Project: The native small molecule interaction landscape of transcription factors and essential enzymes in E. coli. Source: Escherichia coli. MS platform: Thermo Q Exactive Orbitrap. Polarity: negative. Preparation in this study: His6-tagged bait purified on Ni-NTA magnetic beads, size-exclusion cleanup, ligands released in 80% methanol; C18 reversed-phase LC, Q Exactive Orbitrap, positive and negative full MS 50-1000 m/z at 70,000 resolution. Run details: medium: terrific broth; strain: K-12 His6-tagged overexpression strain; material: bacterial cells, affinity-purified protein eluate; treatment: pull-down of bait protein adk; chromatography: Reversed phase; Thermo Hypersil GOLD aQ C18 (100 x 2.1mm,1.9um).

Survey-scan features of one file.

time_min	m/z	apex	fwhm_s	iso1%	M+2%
1.81	575.787	2.4e4	19	-	-
1.81	218.926	1.9e4	11	-	-
1.83	206.928	1.3e5	27	-	-
1.83	156.951	7.9e4	34	-	-
1.83	312.875	3.9e4	21	-	-
1.83	1068.598	1.8e4	8	-	-
1.83	246.921	1.5e4	11	-	-
1.85	312.893	9.5e4	25	-	-
1.85	472.808	6.6e4	24	-	-
1.85	206.911	5.7e4	27	-	-
1.85	363.859	3.0e4	22	-	-
1.85	280.880	2.9e4	89	-	-
1.85	689.739	2.7e4	22	-	-
1.85	311.881	2.2e4	23	-	-
1.85	300.841	2.1e4	28	-	-
1.85	742.722	2.0e4	18	-	-
1.85	302.864	1.9e4	9	-	-
1.85	184.928	1.9e4	14	-	-
1.85	269.175	1.6e4	15	-	-
1.87	378.864	6.8e4	23	-	-
1.87	538.779	5.9e4	24	-	-
1.87	180.931	4.8e4	27	-	-
1.87	578.772	4.2e4	24	-	-
1.87	417.844	3.0e4	21	-	-
1.87	328.866	2.2e4	23	-	-
1.87	300.872	1.8e4	10	-	-
1.89	366.843	1.4e5	23	-	-
1.89	184.946	3.9e4	29	-	-
1.89	636.757	3.0e4	23	-	-
1.89	222.885	2.8e4	15	-	-
1.89	383.855	2.7e4	22	-	-
1.89	382.818	2.5e4	15	-	-
1.89	394.838	2.0e4	22	-	-
1.89	247.170	1.7e4	99	-	-
1.89	583.775	1.6e4	17	-	-
1.89	368.842	1.5e4	10	-	-
1.91	432.815	1.3e5	23	-	-
1.91	750.708	3.6e4	27	-	-
1.91	424.828	2.9e4	31	-	-
1.91	328.849	2.7e4	18	-	-
1.91	656.752	2.4e4	18	-	-
1.91	346.852	2.3e4	93	-	-
1.91	194.876	2.3e4	31	-	-
1.91	709.736	2.3e4	19	-	-
1.91	118.956	2.2e4	24	-	-
1.91	342.825	2.2e4	20	-	-
1.91	554.753	2.0e4	29	-	-
1.91	434.814	1.8e4	18	-	-
1.93	644.744	5.5e4	31	-	-
1.93	166.935	4.1e4	28	-	-
1.93	448.789	2.8e4	19	-	-
1.93	260.848	2.6e4	25	-	-
1.93	288.874	2.6e4	20	-	-
1.93	140.938	2.4e4	26	-	-
1.93	872.646	2.4e4	26	-	-
1.93	386.845	2.1e4	92	-	-
1.93	978.609	2.1e4	29	-	-
1.93	202.071	1.4e4	5	-	-
1.95	160.948	1.0e5	31	-	-
1.95	262.877	2.7e4	22	-	-
1.95	220.944	1.8e4	15	-	-
1.95	304.869	1.7e4	11	-	-
1.95	193.107	1.3e4	26	-	-
1.97	200.941	1.3e5	34	-	-
1.97	198.904	2.4e4	20	-	-
1.97	276.853	2.0e4	8	-	-
1.97	434.830	1.9e4	28	-	-
1.97	766.682	1.7e4	18	-	-
1.97	281.160	1.5e4	14	-	-
2.00	660.718	1.7e4	26	-	-
2.00	116.042	1.6e4	18	-	-
2.02	271.228	1.8e4	128	-	-
2.02	285.134	1.5e4	20	-	-
2.02	293.175	1.5e4	87	-	-
2.02	1381.970	1.4e4	14	-	-
2.02	209.154	1.4e4	27	-	-
2.02	134.024	1.2e4	13	-	-
2.06	116.024	1.4e4	22	-	-
2.08	255.160	1.6e4	88	-	-
2.08	179.107	1.2e4	26	-	-
2.08	390.831	1.1e4	31	-	-
2.10	117.045	1.6e4	69	-	-
2.10	149.096	1.2e4	38	-	-
2.10	214.189	1.1e4	17	-	-
2.12	508.848	1.4e4	78	-	-
2.12	201.149	1.4e4	8	-	-
2.12	452.817	1.3e4	9	-	-
2.12	168.102	1.2e4	12	-	-
2.17	230.935	1.5e4	9	-	-
2.17	1281.976	1.2e4	8	-	-
2.17	496.826	1.0e4	5	-	-
2.19	256.861	1.8e4	41	-	-
2.19	250.144	1.5e4	97	-	-
2.19	277.144	9.8e3	12	-	-
2.21	240.887	3.2e4	93	-	-
2.21	125.899	1.7e4	12	-	-
2.21	355.340	1.5e4	65	-	-
2.21	149.933	1.4e4	35	-	-
2.23	214.908	2.7e4	78	-	-
2.23	146.992	1.8e4	23	-	-
2.23	180.066	1.1e4	14	-	-
2.27	306.859	2.1e4	79	-	-
2.27	151.987	1.3e4	6	-	-
2.34	129.029	1.3e4	14	-	-
2.34	125.899	1.3e4	5	-	-
2.36	186.121	1.3e4	21	-	-
2.36	163.024	1.2e4	14	-	-
2.36	112.003	1.1e4	14	-	-
2.36	118.956	9.6e3	6	-	-
2.38	215.905	3.0e4	81	-	-
2.38	130.925	2.0e4	79	-	-
2.38	149.955	1.5e4	8	-	-
2.38	156.943	1.3e4	13	-	-
2.38	239.871	1.2e4	18	-	-
2.40	200.894	2.0e4	67	-	-
2.42	281.878	2.3e4	100	-	-
2.42	125.899	2.0e4	8	-	-
2.42	233.190	1.7e4	122	-	-
2.42	168.029	1.1e4	18	-	-
2.44	270.215	1.6e4	100	-	-
2.44	281.139	1.1e4	14	-	-
2.47	331.283	2.6e4	313	-	-
2.47	311.222	1.0e4	10	-	-
2.49	718.760	1.5e4	35	-	-
2.49	134.023	1.2e4	9	-	-
2.49	205.086	1.1e4	9	-	-
2.49	221.118	1.0e4	18	-	-
2.51	178.071	4.9e4	88	-	-
2.51	134.044	1.3e4	23	-	-
2.51	223.118	1.2e4	17	-	-
2.51	239.201	1.2e4	23	-	-
2.51	130.094	1.1e4	9	-	-
2.51	123.055	1.1e4	18	-	-
2.53	123.027	1.0e4	6	-	-
2.55	125.899	1.6e4	6	-	-
2.55	107.049	1.4e4	15	-	-
2.55	134.922	1.3e4	35	-	-
2.57	211.170	1.7e4	92	-	-
2.57	223.097	1.4e4	37	-	-
2.57	297.134	1.3e4	10	-	-
2.57	214.189	1.0e4	9	-	-
2.59	192.925	2.0e4	70	-	-
2.59	165.091	1.8e4	124	-	-
2.59	147.044	9.9e3	18	-	-
2.59	120.080	9.6e3	10	-	-
2.64	134.060	1.0e4	9	-	-
2.64	182.045	9.7e3	13	-	-
2.66	125.899	2.1e4	13	-	-
2.66	270.888	1.4e4	64	-	-
2.66	558.781	1.4e4	19	-	-
2.66	242.882	1.3e4	45	-	-
2.66	156.943	1.3e4	12	-	-
2.66	239.871	1.2e4	5	-	-
2.66	267.160	1.1e4	13	-	-
2.68	251.128	1.4e4	55	-	-
2.68	242.212	1.0e4	22	-	-
2.70	321.870	1.2e4	36	-	-
2.72	225.076	1.3e4	30	-	-
2.72	180.066	1.3e4	9	-	-
2.72	107.016	1.2e4	26	-	-
2.74	270.812	7.7e4	245	-	-
2.74	269.176	1.3e4	44	-	-
2.74	132.065	1.1e4	37	-	-
2.77	196.024	1.5e4	28	-	-
2.77	244.985	1.3e4	41	-	-
2.77	172.974	1.2e4	8	-	-
2.79	224.077	3.3e4	102	-	-
2.79	118.050	3.1e4	111	-	-
2.79	161.063	1.2e4	14	-	-
2.79	277.144	1.1e4	27	-	-
2.85	201.149	1.5e4	72	-	-
2.85	265.144	1.1e4	15	-	-
2.85	309.170	1.0e4	23	-	-
2.85	297.959	1.0e4	10	-	-
2.87	125.899	2.2e4	15	-	-
2.87	297.134	9.8e3	6	-	-
2.89	191.070	1.2e4	21	-	-
2.91	189.127	1.5e4	101	-	-
2.91	281.160	1.4e4	40	-	-
2.96	134.045	1.2e4	22	-	-
2.98	162.076	2.9e4	314	-	-
2.98	370.872	1.4e4	35	-	-
2.98	144.054	1.3e4	35	-	-
3.00	121.069	1.4e4	38	-	-
3.00	193.107	1.2e4	36	-	-
3.00	144.029	1.2e4	24	-	-
3.00	179.091	1.1e4	12	-	-
3.02	341.288	1.7e4	102	-	-
3.02	116.042	1.5e4	70	-	-
3.02	239.201	1.2e4	18	-	-
3.02	149.079	1.2e4	20	-	-
3.02	204.087	1.2e4	27	-	-
3.02	209.154	1.2e4	9	-	-
3.04	125.899	3.6e4	10	-	-
3.04	300.018	1.5e4	17	-	-
3.04	201.040	1.2e4	15	-	-
3.06	269.078	2.6e4	32	-	-
3.06	154.013	1.2e4	17	-	-
3.06	129.029	1.1e4	12	-	-
3.09	221.118	1.1e4	14	-	-
3.11	211.060	1.5e4	32	-	-
3.11	158.992	1.4e4	47	-	-
3.11	144.990	1.3e4	32	-	-
3.13	226.108	1.8e4	27	-	-
3.15	127.002	1.8e4	109	-	-
3.15	137.096	1.4e4	81	-	-
3.17	186.084	1.4e4	42	-	-
3.17	286.002	1.1e4	17	-	-
3.19	141.029	1.6e4	90	-	-
3.19	269.176	1.3e4	22	-	-
3.19	107.049	1.2e4	36	-	-
3.19	197.987	1.2e4	8	-	-
3.21	240.124	1.5e4	23	-	-
3.21	150.063	1.4e4	69	-	-
3.21	186.157	1.2e4	10	-	-
3.23	215.009	1.6e4	99	-	-
3.26	242.103	1.7e4	63	-	-
3.28	330.999	3.0e4	308	-	-
3.28	261.098	1.5e4	41	-	-
3.28	149.096	1.3e4	23	-	-
3.28	134.045	1.1e4	10	-	-
3.30	258.134	1.6e4	23	-	-
3.30	132.065	1.3e4	27	-	-
3.32	215.111	4.3e4	33	-	-
3.32	180.066	2.2e4	70	-	-
3.32	231.175	1.4e4	24	-	-
3.34	117.045	1.5e4	12	-	-
3.34	216.095	1.1e4	9	-	-
3.36	259.082	1.8e4	27	-	-
3.38	235.118	2.1e4	181	-	-
3.38	181.050	1.8e4	235	-	-
3.38	209.118	1.6e4	96	-	-
3.38	191.070	1.5e4	26	-	-
3.38	161.063	1.2e4	17	-	-
3.41	125.899	7.0e4	22	-	-
3.41	230.103	6.1e4	18	-	-
3.41	193.035	1.4e4	8	-	-
3.41	199.006	1.3e4	18	-	-
3.41	256.118	1.3e4	12	-	-
3.43	144.029	1.2e4	12	-	-
3.45	355.340	1.4e4	27	-	-
3.47	199.043	2.7e4	17	-	-
3.47	222.040	1.9e4	9	-	-
3.47	181.013	1.2e4	8	-	-
3.49	125.899	8.9e4	5	-	-
3.49	186.040	1.8e4	111	-	-
3.49	110.035	1.4e4	22	-	-
3.49	210.040	1.3e4	12	-	-
3.51	152.107	3.6e4	15	-	-
3.51	188.092	3.1e4	35	-	-
3.51	150.956	2.3e4	59	-	-
3.51	285.098	1.6e4	13	-	-
3.53	196.061	1.9e4	98	-	-
3.53	231.123	1.3e4	9	-	-
3.55	311.974	4.2e4	355	-	-
3.58	123.007	4.1e4	354	-	-
3.58	456.803	1.6e4	31	-	-
3.60	313.129	1.1e4	8	-	-
3.62	256.082	2.1e4	12	-	-
3.62	286.002	1.4e4	15	-	-
3.62	194.081	1.3e4	10	-	-
3.64	107.016	1.5e4	24	-	-
3.64	120.900	1.5e4	6	-	-
3.64	227.986	1.4e4	14	-	-
3.64	209.154	1.3e4	12	-	-
3.64	193.050	1.3e4	9	-	-
3.66	137.096	1.4e4	41	-	-
3.68	291.145	5.7e4	20	-	-
3.68	116.906	3.8e4	29	-	-
3.68	319.139	1.9e4	27	-	-
3.68	302.985	1.7e4	45	-	-
3.68	370.872	1.6e4	17	-	-
3.68	226.108	1.5e4	8	-	-
3.68	652.789	1.4e4	33	-	-
3.70	293.124	3.4e4	14	-	-
3.70	270.134	2.0e4	8	-	-
3.70	328.049	1.8e4	6	-	-
3.73	139.050	1.8e4	196	-	-
3.73	109.039	1.8e4	150	-	-
3.73	188.100	1.6e4	161	-	-
3.73	160.896	1.5e4	12	-	-
3.75	118.903	3.8e4	28	-	-
3.75	162.981	1.8e4	58	-	-
3.75	255.160	1.6e4	40	-	-
3.75	245.139	1.6e4	35	-	-
3.75	137.939	1.4e4	12	-	-
3.77	167.034	5.9e4	15	-	-
3.77	239.067	2.8e4	8	-	-
3.77	305.124	2.3e4	50	-	-
3.77	307.139	2.2e4	43	-	-
3.77	190.980	2.2e4	210	-	-
3.77	152.985	1.4e4	54	-	-
3.77	181.013	1.4e4	12	-	-
3.79	229.144	4.8e4	10	-	-
3.79	226.994	3.7e4	8	-	-
3.79	158.992	1.8e4	23	-	-
3.79	237.134	1.7e4	18	-	-
3.81	275.150	2.3e4	105	-	-
3.81	250.144	1.7e4	12	-	-
3.81	195.029	1.6e4	9	-	-
3.81	341.288	1.5e4	8	-	-
3.81	169.069	1.4e4	68	-	-
3.81	144.990	1.3e4	23	-	-
3.83	334.150	5.8e4	9	-	-
3.83	226.071	1.6e4	63	-	-
3.83	210.040	1.5e4	12	-	-
3.83	321.155	1.5e4	6	-	-
3.85	194.045	2.6e4	13	-	-
3.85	167.107	1.6e4	136	-	-
3.85	247.170	1.5e4	24	-	-
3.87	335.171	1.7e5	10	15	-
3.87	347.171	4.8e4	13	-	-
3.87	135.047	2.4e4	161	-	-
3.87	317.124	1.9e4	37	-	-
3.87	215.009	1.6e4	10	-	-
3.87	211.060	1.2e4	8	-	-
3.90	171.011	2.0e4	10	-	-
3.90	151.042	1.9e4	9	-	-
3.90	247.082	1.4e4	10	-	-
3.92	134.023	1.2e4	13	-	-
3.96	652.789	1.5e4	22	-	-
3.98	202.108	3.7e4	35	-	-
3.98	351.166	3.6e4	23	-	-
3.98	325.165	2.9e4	5	-	-
3.98	187.115	1.5e4	133	-	-
4.00	242.212	1.5e4	8	-	-
4.00	370.872	1.4e4	10	-	-
4.02	131.016	2.5e4	258	-	-
4.02	270.215	1.5e4	12	-	-
4.02	191.070	1.4e4	12	-	-
4.02	269.176	1.4e4	20	-	-
4.04	1381.968	1.6e4	13	-	-
4.07	170.031	1.5e4	8	-	-
4.09	125.899	1.3e5	47	-	-
4.09	232.924	1.1e5	105	-	-
4.09	166.123	4.1e4	14	-	-
4.09	210.113	3.9e4	26	-	-
4.09	409.207	2.4e4	24	-	-
4.09	286.002	2.3e4	9	-	-
4.09	331.139	2.2e4	128	-	-
4.09	153.966	2.2e4	199	-	-
4.09	269.077	1.9e4	33	-	-
4.09	215.009	1.7e4	11	-	-
4.09	221.066	1.4e4	18	-	-
4.09	231.123	1.3e4	9	-	-
4.09	157.013	1.3e4	14	-	-
4.11	253.082	1.6e5	8	-	-
4.11	349.186	3.0e4	18	-	-
4.11	214.144	2.9e4	9	-	-
4.11	170.035	2.6e4	126	-	-
4.11	312.914	2.0e4	28	-	-
4.11	299.113	1.8e4	91	-	-
4.11	133.065	1.4e4	33	-	-
4.13	309.170	4.7e4	9	-	-
4.13	293.175	1.4e4	19	-	-
4.13	134.046	1.3e4	13	-	-
4.15	405.213	2.3e4	24	-	-
4.15	204.087	1.5e4	13	-	-
4.15	250.144	1.4e4	19	-	-
4.15	171.847	1.3e4	8	-	-
4.15	195.050	1.3e4	6	-	-
4.17	211.170	1.4e4	22	-	-
4.22	468.855	1.4e4	10	-	-
4.24	393.213	5.5e4	19	-	-
4.24	311.186	4.8e4	6	-	-
4.24	116.042	1.7e4	23	-	-
4.24	247.170	1.4e4	5	-	-
4.28	189.127	1.6e4	18	-	-
4.28	186.084	1.3e4	10	-	-
4.30	271.228	1.6e4	18	-	-
4.30	158.992	1.5e4	14	-	-
4.30	137.096	1.4e4	31	-	-
4.32	194.045	8.6e4	9	-	-
4.32	121.031	4.9e4	148	-	-
4.32	169.016	2.8e4	198	-	-
4.32	226.006	2.7e4	155	-	-
4.32	325.165	1.4e4	15	-	-
4.34	227.004	2.3e4	64	-	-
4.34	180.066	1.9e4	40	-	-
4.34	287.150	1.8e4	8	-	-
4.36	150.063	1.7e4	32	-	-
4.36	270.215	1.7e4	19	-	-
4.36	255.160	1.6e4	11	-	-
4.36	186.120	1.5e4	10	-	-
4.36	132.065	1.4e4	19	-	-
4.39	125.899	1.1e5	8	-	-
4.39	407.228	1.7e4	12	-	-
4.39	313.931	1.6e4	6	-	-
4.39	341.288	1.6e4	54	-	-
4.39	281.139	1.4e4	36	-	-
4.39	231.175	1.4e4	24	-	-
4.41	247.072	2.4e4	5	-	-
4.45	127.014	2.0e4	254	-	-
4.47	198.113	1.2e5	8	-	-
4.47	154.122	2.1e4	8	-	-
4.47	207.102	1.8e4	14	-	-
4.47	165.091	1.6e4	12	-	-
4.49	235.072	5.2e4	5	-	-
4.49	209.118	1.8e4	12	-	-
4.49	281.160	1.4e4	14	-	-
